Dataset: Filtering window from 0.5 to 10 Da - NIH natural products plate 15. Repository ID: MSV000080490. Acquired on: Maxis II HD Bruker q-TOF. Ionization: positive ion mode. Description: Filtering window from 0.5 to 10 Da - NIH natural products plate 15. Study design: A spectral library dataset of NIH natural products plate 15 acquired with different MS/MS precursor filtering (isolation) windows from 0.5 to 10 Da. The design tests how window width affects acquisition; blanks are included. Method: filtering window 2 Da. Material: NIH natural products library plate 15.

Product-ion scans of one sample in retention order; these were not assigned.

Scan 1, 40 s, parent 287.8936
191.957 (100), 209.966 (53), 227.976 (26), 269.972 (21), 192.957 (19), 196.966 (17), 179.957 (17), 168.924 (15), 162.967 (14), 190.953 (13), 208.991 (13), 180.965 (13), 163.968 (11), 63.030 (11), 132.100 (11), 206.955 (11), 157.015 (10), 209.047 (9), 270.973 (9), 261.956 (9), 79.022 (8), 195.953 (8), 190.981 (8), 151.106 (8), 228.966 (8), 218.038 (8), 70.069 (8), 249.970 (8)

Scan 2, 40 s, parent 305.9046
226.917 (100), 79.023 (98), 226.955 (56), 162.946 (37), 190.051 (29), 284.961 (24), 250.961 (20), 116.008 (19), 210.064 (18), 228.922 (18), 80.050 (17), 264.954 (17), 230.980 (16), 193.075 (15), 290.041 (15), 140.020 (15), 244.970 (15), 112.055 (15), 167.010 (14), 148.965 (14), 228.974 (13), 186.923 (13), 123.007 (13), 176.990 (13), 112.078 (12), 152.976 (12), 158.035 (12), 207.952 (12)

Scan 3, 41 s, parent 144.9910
123.993 (100), 134.922 (43), 114.988 (24), 116.911 (15), 124.992 (11), 79.024 (9), 116.007 (8), 125.013 (8), 105.982 (7), 122.998 (4), 62.020 (3), 90.948 (3), 133.000 (2), 132.926 (2), 118.945 (2), 144.990 (2), 107.004 (2), 135.925 (2), 97.997 (2), 105.999 (2)

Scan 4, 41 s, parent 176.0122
116.007 (100), 146.010 (43), 125.013 (36), 107.001 (25), 137.004 (13), 97.996 (10), 117.005 (9), 147.008 (6), 126.010 (3), 95.010 (3), 86.005 (2)

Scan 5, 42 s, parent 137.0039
116.007 (100), 125.013 (40), 95.011 (38), 117.006 (17), 107.000 (13), 86.007 (12), 108.019 (11), 104.017 (10), 79.022 (9), 118.017 (8), 118.003 (7), 97.995 (7), 126.010 (7), 108.996 (7), 120.008 (5), 98.986 (4), 129.008 (4), 79.036 (3), 91.979 (3), 111.104 (2), 100.000 (2), 45.929 (2), 116.913 (2), 67.897 (2), 97.003 (2)

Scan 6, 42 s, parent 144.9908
123.993 (100), 134.922 (43), 116.007 (24), 114.988 (23), 116.910 (16), 124.990 (8), 62.021 (8), 78.016 (7), 79.021 (7), 115.983 (7), 70.959 (6), 125.012 (6), 107.001 (5), 136.919 (5), 135.926 (4), 122.994 (4), 133.002 (3), 116.983 (3), 71.936 (3), 144.990 (2), 90.949 (2)

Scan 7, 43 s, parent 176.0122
116.007 (100), 146.010 (91), 125.013 (38), 137.004 (30), 107.001 (22), 147.007 (11), 97.996 (9), 117.006 (9), 138.002 (4), 126.012 (3)

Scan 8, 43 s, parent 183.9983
144.991 (100), 123.994 (46), 145.989 (16), 153.996 (13), 114.988 (13), 168.965 (7), 154.995 (6), 124.992 (5), 105.983 (4), 150.953 (4), 79.023 (3), 143.991 (2)

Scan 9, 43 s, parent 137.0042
116.007 (100), 125.012 (46), 107.002 (20), 97.997 (10), 117.005 (7), 95.012 (4), 120.002 (3), 126.009 (3), 86.003 (3), 129.009 (3), 79.022 (2)

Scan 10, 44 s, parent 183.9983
144.991 (100), 123.994 (39), 145.989 (14), 153.996 (12), 114.988 (10), 154.995 (6), 168.965 (5), 124.993 (5), 105.983 (3), 150.953 (3), 79.022 (2)

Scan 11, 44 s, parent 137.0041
116.007 (100), 125.012 (47), 107.002 (17), 117.004 (13), 126.011 (5), 137.003 (4), 118.017 (3), 95.012 (3), 108.995 (3), 118.001 (3), 79.020 (2)

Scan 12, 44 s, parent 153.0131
123.010 (100), 132.016 (29), 153.014 (28), 150.953 (23), 110.019 (18), 79.023 (14), 101.014 (12), 141.019 (11), 124.007 (9), 118.017 (8), 114.004 (6), 131.014 (4), 133.014 (3), 134.924 (3), 149.944 (3), 139.004 (3), 148.964 (2)

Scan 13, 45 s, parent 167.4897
138.021 (100), 108.017 (80), 123.993 (43), 134.958 (41), 144.990 (32), 129.016 (20), 131.011 (18), 150.953 (16), 109.017 (11), 116.007 (10), 139.017 (10), 124.990 (9), 78.016 (8), 89.944 (7), 152.968 (7), 114.987 (6), 136.952 (6), 145.990 (6), 99.012 (5), 62.993 (5), 151.098 (5), 125.009 (5), 79.025 (5), 134.920 (4), 135.958 (4), 118.943 (3), 105.976 (3), 89.063 (3)

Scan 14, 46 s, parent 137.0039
116.007 (100), 125.011 (26), 107.001 (22), 95.009 (15), 86.006 (14), 104.017 (11), 126.007 (9), 108.017 (8), 79.023 (8), 120.002 (8), 117.003 (7), 108.998 (6), 118.000 (5), 109.988 (4), 99.992 (3), 99.010 (2), 97.996 (2), 118.018 (2)

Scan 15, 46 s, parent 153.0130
123.010 (100), 132.015 (32), 150.954 (25), 101.014 (25), 153.013 (24), 110.021 (17), 79.023 (16), 141.019 (14), 124.007 (11), 118.018 (8), 131.018 (5), 109.011 (5), 148.958 (4), 133.016 (4), 114.011 (3), 102.013 (3), 115.004 (2)

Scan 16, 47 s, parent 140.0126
140.014 (100), 79.022 (37), 132.003 (31), 109.013 (30), 118.017 (28), 119.016 (17), 110.010 (15), 133.002 (10), 81.021 (4), 126.016 (4), 100.007 (3), 116.007 (3), 124.983 (3), 120.001 (2), 131.005 (2), 61.021 (2), 78.948 (2), 125.017 (2), 122.021 (2), 80.029 (2), 122.063 (2), 61.009 (2), 64.001 (2), 60.925 (2)

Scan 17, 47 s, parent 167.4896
138.021 (100), 108.018 (86), 134.959 (49), 123.993 (38), 144.991 (32), 131.010 (22), 109.017 (18), 152.969 (17), 78.015 (15), 139.020 (14), 129.013 (14), 145.988 (10), 114.986 (10), 125.011 (8), 134.922 (8), 89.062 (8), 150.954 (7), 153.994 (7), 116.007 (7), 90.009 (7), 124.990 (6), 105.982 (5), 79.024 (5), 122.002 (5), 115.990 (5), 99.014 (4), 142.018 (4), 118.928 (4)

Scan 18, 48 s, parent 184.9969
144.990 (100), 145.989 (65), 123.994 (63), 154.996 (28), 124.992 (21), 168.964 (13), 153.996 (13), 114.987 (11), 155.995 (9), 146.987 (8), 150.955 (6), 134.923 (6), 105.982 (5), 79.022 (4), 115.987 (4), 78.015 (4), 133.999 (3), 167.956 (3), 137.982 (3), 169.964 (2)

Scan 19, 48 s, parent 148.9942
138.020 (100), 118.996 (86), 107.016 (83), 140.983 (83), 118.963 (79), 129.019 (78), 127.990 (56), 108.016 (53), 132.100 (53), 126.012 (52), 117.001 (47), 132.052 (47), 88.077 (45), 131.984 (45), 131.954 (35), 75.022 (31)

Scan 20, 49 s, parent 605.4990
152.950 (100), 170.961 (89), 545.495 (24), 527.481 (17), 137.925 (8), 188.970 (6), 168.967 (5), 154.946 (5), 536.478 (4), 95.012 (4), 566.491 (4), 155.938 (4), 172.959 (4), 171.960 (3), 150.958 (3), 565.964 (2), 527.999 (2), 144.989 (2), 528.493 (2), 489.484 (2), 575.516 (2), 247.936 (2), 175.940 (2)

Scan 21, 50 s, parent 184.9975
144.990 (100), 145.989 (65), 123.993 (61), 154.996 (22), 124.992 (21), 153.996 (14), 114.988 (12), 168.964 (11), 146.986 (10), 155.993 (8), 150.952 (7), 105.983 (5), 79.022 (5), 78.015 (4), 134.920 (4), 137.978 (3), 152.933 (3), 115.985 (3), 149.946 (3), 133.998 (3), 167.957 (3), 170.962 (2)

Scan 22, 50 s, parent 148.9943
105.039 (100), 119.000 (88), 108.016 (83), 115.982 (73), 71.071 (50), 138.030 (49), 79.026 (41), 98.988 (39), 61.012 (38), 116.967 (38), 127.005 (38), 129.043 (38), 128.020 (33), 131.956 (29), 120.044 (28), 63.945 (23), 145.922 (23)

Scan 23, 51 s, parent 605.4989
152.950 (100), 170.960 (81), 545.494 (20), 527.481 (9), 153.951 (6), 150.953 (6), 137.926 (5), 188.968 (5), 168.964 (4), 575.492 (3), 154.950 (3), 565.969 (2)

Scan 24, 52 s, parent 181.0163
101.005 (100), 103.000 (97), 141.011 (13), 102.008 (11), 163.044 (8), 150.006 (6), 142.011 (4), 84.961 (4), 140.011 (3), 103.088 (2)

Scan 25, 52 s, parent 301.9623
223.947 (100), 161.947 (17), 224.917 (16), 241.958 (14), 223.912 (8), 62.018 (6), 225.012 (6), 224.956 (6), 222.911 (5), 134.920 (5), 196.961 (4), 159.070 (4), 181.939 (4), 116.910 (3), 79.022 (3), 178.950 (3), 225.074 (3), 150.953 (3), 152.941 (3), 162.975 (2), 179.956 (2), 71.939 (2), 242.961 (2)

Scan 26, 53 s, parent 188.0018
176.972 (100), 148.994 (81), 158.960 (17), 178.965 (14), 177.974 (12), 175.977 (10), 157.995 (9), 174.978 (6), 156.993 (4), 158.991 (4), 147.992 (4), 135.995 (4), 149.992 (3), 127.991 (3), 159.017 (3), 169.054 (3), 160.961 (3), 61.011 (2), 107.005 (2), 108.982 (2), 79.023 (2)

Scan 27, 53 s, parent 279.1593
145.050 (100), 85.030 (89), 262.135 (32), 127.039 (16), 180.097 (13), 163.060 (13), 99.046 (8), 202.028 (8), 149.020 (7), 91.047 (7), 218.983 (6), 171.058 (6), 110.034 (6), 201.117 (6), 97.036 (5), 105.072 (5), 117.053 (5), 77.899 (5), 201.050 (5), 222.149 (5), 115.042 (4), 51.039 (4), 190.968 (4), 184.996 (4), 201.089 (4), 239.042 (4), 165.092 (4), 202.066 (4)

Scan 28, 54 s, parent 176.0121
116.007 (100), 146.010 (90), 125.013 (40), 137.004 (26), 107.001 (21), 147.008 (13), 97.996 (9), 117.005 (9), 126.011 (4), 138.001 (3), 107.998 (2)

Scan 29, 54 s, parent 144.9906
123.994 (100), 134.923 (49), 116.007 (44), 114.987 (27), 125.012 (15), 116.911 (10), 124.990 (10), 133.001 (8), 115.983 (6), 144.990 (6), 107.000 (5), 62.022 (5), 105.981 (5), 95.012 (4), 79.025 (4), 134.960 (4), 87.908 (3), 136.930 (3), 70.958 (3), 72.939 (2), 135.925 (2), 78.018 (2), 117.972 (2), 85.030 (2)

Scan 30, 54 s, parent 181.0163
101.005 (100), 103.001 (77), 102.007 (12), 141.015 (9), 162.979 (6), 144.987 (4), 122.996 (3), 119.020 (3), 121.069 (3), 123.990 (3), 163.040 (2), 108.016 (2)

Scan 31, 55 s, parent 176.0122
116.007 (100), 146.010 (89), 125.013 (40), 137.004 (29), 107.001 (21), 147.008 (13), 97.996 (9), 117.005 (8), 126.012 (3), 138.003 (3)

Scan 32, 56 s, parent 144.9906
123.994 (100), 134.922 (41), 116.007 (27), 114.987 (22), 125.013 (16), 107.002 (6), 122.997 (5), 62.022 (5), 144.992 (4), 90.950 (4), 105.982 (4), 116.910 (4), 70.958 (4), 104.020 (3), 135.930 (3), 79.023 (3), 95.013 (3), 116.984 (3), 78.013 (3), 107.980 (3), 115.981 (3), 88.917 (3), 72.939 (2), 134.963 (2), 123.934 (2), 96.008 (2), 136.916 (2), 98.098 (2)

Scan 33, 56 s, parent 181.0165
101.005 (100), 103.001 (88), 163.040 (12), 102.006 (11), 162.976 (8), 141.012 (5), 151.001 (3), 119.998 (2), 150.003 (2), 142.036 (2), 141.977 (2), 110.015 (2)

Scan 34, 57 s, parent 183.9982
144.990 (100), 123.994 (41), 145.988 (13), 153.995 (13), 114.988 (9), 168.964 (7), 154.996 (5), 107.054 (4), 124.992 (4), 150.954 (3), 105.982 (3), 79.022 (3), 134.922 (2)

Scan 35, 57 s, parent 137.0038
116.007 (100), 125.012 (45), 117.004 (9), 107.000 (8), 95.010 (7), 79.022 (7), 97.997 (5), 118.003 (4), 125.037 (3), 107.996 (2), 126.008 (2)

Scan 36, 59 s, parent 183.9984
144.990 (100), 123.994 (72), 114.988 (16), 168.965 (14), 153.995 (14), 145.988 (13), 150.954 (8), 124.993 (7), 107.054 (7), 105.983 (5), 154.995 (5), 134.922 (5), 79.023 (4), 167.956 (4), 143.992 (2)

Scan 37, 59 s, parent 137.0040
116.007 (100), 125.014 (50), 107.002 (13), 117.005 (10), 79.023 (5), 108.014 (4), 126.011 (4), 95.011 (4), 97.998 (3), 118.005 (3), 98.986 (2)

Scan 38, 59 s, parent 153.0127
123.010 (100), 132.016 (42), 153.012 (33), 79.023 (19), 150.954 (17), 101.014 (13), 141.020 (11), 118.019 (9), 110.020 (9), 109.011 (7), 92.008 (6), 123.991 (6), 131.015 (5), 114.003 (4), 124.007 (4), 133.016 (4), 148.974 (3), 111.019 (3), 139.004 (3), 134.066 (2)

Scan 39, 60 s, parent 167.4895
138.021 (100), 108.019 (76), 144.990 (38), 123.993 (33), 134.959 (31), 131.008 (16), 150.952 (15), 129.016 (14), 152.972 (14), 114.988 (13), 89.942 (9), 116.008 (9), 101.009 (8), 139.014 (8), 78.014 (7), 122.008 (6), 153.993 (5), 99.015 (5), 134.921 (5), 145.986 (5), 115.025 (4), 107.053 (4), 118.943 (4), 125.009 (4), 90.948 (3), 136.953 (3), 79.024 (3), 118.023 (3)

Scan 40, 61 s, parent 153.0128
123.010 (100), 132.015 (29), 153.012 (26), 110.023 (17), 101.015 (15), 150.954 (13), 79.023 (12), 141.017 (9), 124.008 (9), 109.012 (6), 118.019 (6), 131.017 (5), 139.006 (4), 81.019 (3), 114.004 (3), 107.052 (2)

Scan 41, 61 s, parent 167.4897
138.021 (100), 144.990 (36), 129.015 (25), 108.018 (22), 123.993 (15), 134.957 (13), 139.017 (13), 78.015 (9), 131.012 (8), 152.968 (8), 145.992 (7), 150.958 (6), 153.992 (6), 154.998 (5), 151.100 (5), 79.024 (5), 62.019 (5), 124.997 (5), 125.012 (4), 62.992 (4), 72.938 (4), 134.923 (4), 90.953 (3), 117.024 (3), 123.008 (3), 81.017 (2), 116.004 (2), 136.951 (2)

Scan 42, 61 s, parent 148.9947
105.068 (100), 61.012 (59), 121.030 (49), 133.065 (47), 138.996 (45), 72.938 (41), 102.092 (41), 118.001 (37), 125.008 (36), 144.944 (34), 113.063 (31), 107.049 (30), 116.969 (30), 119.016 (29), 138.023 (28), 79.020 (27), 127.997 (24), 62.990 (22)

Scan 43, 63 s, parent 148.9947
138.029 (100), 107.051 (86), 116.003 (72), 118.990 (54), 61.013 (50), 79.024 (43), 124.990 (43), 62.020 (42), 116.023 (42), 118.966 (40), 134.997 (36), 121.030 (30), 108.025 (29), 114.974 (29), 98.961 (26)

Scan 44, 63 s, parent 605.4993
152.949 (100), 170.960 (91), 527.487 (12), 545.493 (12), 188.972 (10), 150.953 (7), 545.998 (6), 171.965 (5), 155.936 (5), 193.984 (4), 154.951 (4), 527.986 (4), 566.488 (3), 137.925 (3), 172.967 (3), 95.009 (3), 536.490 (2), 575.505 (2), 567.064 (2)

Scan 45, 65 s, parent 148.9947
138.020 (100), 61.013 (43), 108.022 (32), 79.026 (27), 116.970 (21), 123.024 (16), 148.992 (16), 118.012 (15), 115.055 (13), 125.014 (13), 118.992 (13), 132.004 (12), 121.096 (10), 106.036 (9), 115.939 (8), 74.003 (6)

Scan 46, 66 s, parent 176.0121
146.010 (100), 116.007 (97), 125.012 (43), 137.004 (32), 107.001 (18), 147.008 (12), 97.996 (8), 117.005 (8), 126.011 (4), 138.002 (4)

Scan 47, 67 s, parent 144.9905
123.994 (100), 116.007 (35), 134.922 (24), 125.011 (10), 116.911 (9), 107.000 (8), 114.987 (7), 144.989 (4), 79.023 (4), 115.978 (4), 88.915 (3), 105.983 (3), 90.948 (3), 135.926 (3), 62.020 (3), 116.981 (3), 124.992 (3)

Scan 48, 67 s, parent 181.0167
101.005 (100), 103.000 (95), 163.041 (14), 84.961 (10), 102.008 (10), 159.019 (5), 141.013 (5), 123.994 (5), 120.001 (4), 163.082 (4), 162.982 (4), 117.984 (3), 102.127 (3), 144.994 (3), 109.002 (3), 152.037 (3), 150.998 (2), 118.020 (2), 130.981 (2), 154.972 (2), 79.020 (2), 84.983 (2), 105.938 (2), 121.070 (2), 122.991 (2), 105.956 (2), 114.095 (2)

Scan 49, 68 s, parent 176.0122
116.007 (100), 146.010 (96), 125.013 (40), 137.004 (35), 107.002 (22), 147.007 (11), 117.005 (9), 97.996 (8), 126.011 (4), 138.001 (4)

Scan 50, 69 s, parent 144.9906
123.993 (100), 116.008 (33), 125.013 (23), 114.987 (18), 134.921 (15), 124.991 (12), 144.990 (12), 137.004 (7), 115.985 (7), 107.000 (6), 79.022 (6), 105.982 (6), 62.018 (3), 78.014 (2), 98.007 (2), 137.947 (2), 97.996 (2)

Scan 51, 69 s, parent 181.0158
101.005 (100), 103.001 (78), 102.007 (28), 163.043 (26), 162.974 (10), 141.000 (8), 159.012 (7), 79.025 (6), 119.999 (6), 84.962 (5), 102.128 (5), 85.069 (4), 121.066 (4), 135.050 (4), 140.956 (4), 129.011 (3), 123.994 (3), 163.007 (3), 134.003 (3), 81.035 (3), 87.956 (3), 113.963 (3), 163.975 (3), 157.015 (3), 128.006 (2), 82.981 (2), 104.070 (2), 119.051 (2)
